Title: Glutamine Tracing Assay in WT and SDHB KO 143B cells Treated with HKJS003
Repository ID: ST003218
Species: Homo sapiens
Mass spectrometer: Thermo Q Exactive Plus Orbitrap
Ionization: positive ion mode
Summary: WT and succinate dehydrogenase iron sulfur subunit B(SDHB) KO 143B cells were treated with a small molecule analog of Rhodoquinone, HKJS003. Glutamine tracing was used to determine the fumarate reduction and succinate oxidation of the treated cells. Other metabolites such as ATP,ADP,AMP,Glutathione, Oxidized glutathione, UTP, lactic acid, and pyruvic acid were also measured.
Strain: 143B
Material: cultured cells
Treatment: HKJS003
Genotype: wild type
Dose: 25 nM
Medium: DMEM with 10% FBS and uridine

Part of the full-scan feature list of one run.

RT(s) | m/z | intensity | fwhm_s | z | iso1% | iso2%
435 | 416.374 | 1.0e5 | 100 | - | - | -
435 | 428.276 | 9.7e4 | 29 | - | - | -
435 | 385.129 | 9.5e4 | 14 | - | - | -
435 | 219.072 | 4.0e4 | 6 | - | - | -
435 | 100.040 | 3.4e4 | 16 | - | - | -
435 | 167.016 | 3.4e4 | 20 | - | - | -
435 | 349.994 | 2.9e4 | 10 | - | - | -
437 | 210.017 | 2.7e5 | 12 | - | - | -
437 | 80.948 | 2.6e5 | 35 | - | - | -
437 | 198.089 | 1.2e5 | 13 | - | - | -
437 | 147.022 | 7.0e4 | 16 | - | - | -
437 | 152.071 | 6.1e4 | 55 | - | - | -
437 | 130.154 | 6.0e4 | 26 | - | - | -
437 | 204.009 | 5.9e4 | 9 | - | - | -
437 | 280.043 | 5.1e4 | 9 | - | - | -
437 | 244.129 | 5.0e4 | 13 | - | - | -
437 | 225.991 | 4.8e4 | 12 | - | - | -
437 | 138.907 | 4.0e4 | 12 | - | - | -
437 | 75.027 | 3.6e4 | 10 | - | - | -
437 | 259.191 | 3.0e4 | 16 | - | - | -
438 | 149.027 | 3.5e5 | 12 | - | - | -
438 | 292.036 | 6.7e4 | 14 | - | - | -
438 | 74.024 | 6.3e4 | 9 | - | - | -
438 | 130.164 | 6.1e4 | 13 | - | - | -
440 | 284.197 | 1.2e5 | 23 | - | - | -
440 | 82.945 | 9.6e4 | 35 | - | - | -
440 | 121.975 | 6.0e4 | 30 | - | - | -
440 | 219.027 | 4.1e4 | 12 | - | - | -
440 | 474.292 | 3.4e4 | 9 | - | - | -
440 | 215.983 | 3.2e4 | 16 | - | - | -
440 | 158.081 | 2.9e4 | 13 | - | - | -
441 | 96.081 | 3.7e5 | 108 | - | - | -
441 | 226.129 | 7.5e4 | 6 | - | - | -
441 | 141.006 | 7.0e4 | 16 | - | - | -
441 | 96.922 | 6.8e4 | 32 | - | - | -
441 | 253.143 | 5.9e4 | 10 | - | - | -
441 | 247.129 | 5.7e4 | 13 | - | - | -
441 | 180.087 | 5.6e4 | 17 | - | - | -
441 | 257.153 | 5.5e4 | 17 | - | - | -
441 | 224.113 | 5.5e4 | 13 | - | - | -
441 | 180.102 | 4.4e4 | 48 | - | - | -
441 | 150.078 | 2.3e4 | 10 | - | - | -
442 | 291.022 | 2.4e5 | 10 | - | - | -
442 | 148.097 | 1.9e5 | 46 | - | - | -
442 | 286.130 | 1.6e5 | 12 | - | - | -
442 | 277.089 | 1.1e5 | 16 | - | - | -
442 | 306.996 | 5.3e4 | 6 | - | - | -
442 | 391.284 | 5.2e4 | 48 | - | - | -
442 | 118.083 | 4.1e4 | 36 | - | - | -
442 | 104.024 | 3.9e4 | 9 | - | - | -
442 | 182.118 | 3.7e4 | 10 | - | - | -
442 | 85.029 | 3.6e4 | 17 | - | - | -
442 | 237.185 | 3.4e4 | 32 | - | - | -
442 | 154.134 | 3.3e4 | 14 | - | - | -
442 | 200.128 | 2.7e4 | 10 | - | - | -
444 | 89.055 | 2.0e5 | 7 | - | - | -
444 | 344.091 | 1.2e5 | 9 | - | - | -
444 | 203.103 | 1.1e5 | 12 | - | - | -
444 | 212.105 | 7.0e4 | 13 | - | - | -
444 | 130.164 | 6.4e4 | 38 | - | - | -
444 | 348.980 | 5.7e4 | 7 | - | - | -
444 | 118.091 | 5.5e4 | 19 | - | - | -
444 | 158.173 | 5.0e4 | 39 | - | - | -
444 | 138.103 | 5.0e4 | 33 | - | - | -
444 | 142.098 | 4.3e4 | 7 | - | - | -
444 | 209.104 | 4.3e4 | 7 | - | - | -
444 | 209.117 | 4.3e4 | 14 | - | - | -
444 | 123.092 | 3.7e4 | 12 | - | - | -
444 | 285.014 | 3.6e4 | 9 | - | - | -
444 | 313.176 | 3.4e4 | 23 | - | - | -
444 | 611.185 | 3.4e4 | 20 | - | - | -
445 | 98.985 | 1.5e5 | 12 | - | - | -
445 | 292.116 | 1.4e5 | 9 | - | - | -
445 | 173.021 | 1.2e5 | 12 | - | - | -
445 | 246.181 | 9.1e4 | 14 | - | - | -
445 | 143.045 | 8.9e4 | 10 | - | - | -
445 | 97.040 | 5.7e4 | 14 | - | - | -
445 | 380.112 | 5.1e4 | 7 | - | - | -
445 | 289.049 | 4.6e4 | 16 | - | - | -
445 | 171.102 | 3.0e4 | 14 | - | - | -
447 | 140.011 | 9.7e4 | 12 | - | - | -
447 | 87.100 | 3.8e4 | 12 | - | - | -
447 | 739.101 | 3.3e4 | 17 | - | - | -
447 | 167.082 | 2.9e4 | 20 | - | - | -
447 | 183.102 | 2.7e4 | 12 | - | - | -
448 | 300.165 | 2.3e5 | 13 | - | - | -
448 | 254.070 | 7.1e4 | 12 | - | - | -
448 | 185.117 | 4.3e4 | 56 | - | - | -
448 | 154.980 | 4.0e4 | 19 | - | - | -
448 | 232.170 | 3.7e4 | 25 | - | - | -
448 | 365.207 | 3.3e4 | 16 | - | - | -
448 | 344.228 | 3.2e4 | 12 | - | - | -
450 | 384.150 | 1.8e5 | 17 | 1 | 16 | -
450 | 222.098 | 1.1e5 | 16 | - | - | -
450 | 255.107 | 1.1e5 | 12 | - | - | -
450 | 272.134 | 9.2e4 | 10 | - | - | -
450 | 155.107 | 3.4e4 | 30 | - | - | -
450 | 200.962 | 3.2e4 | 20 | - | - | -
450 | 75.103 | 3.0e4 | 12 | - | - | -
451 | 89.055 | 1.3e5 | 6 | - | - | -
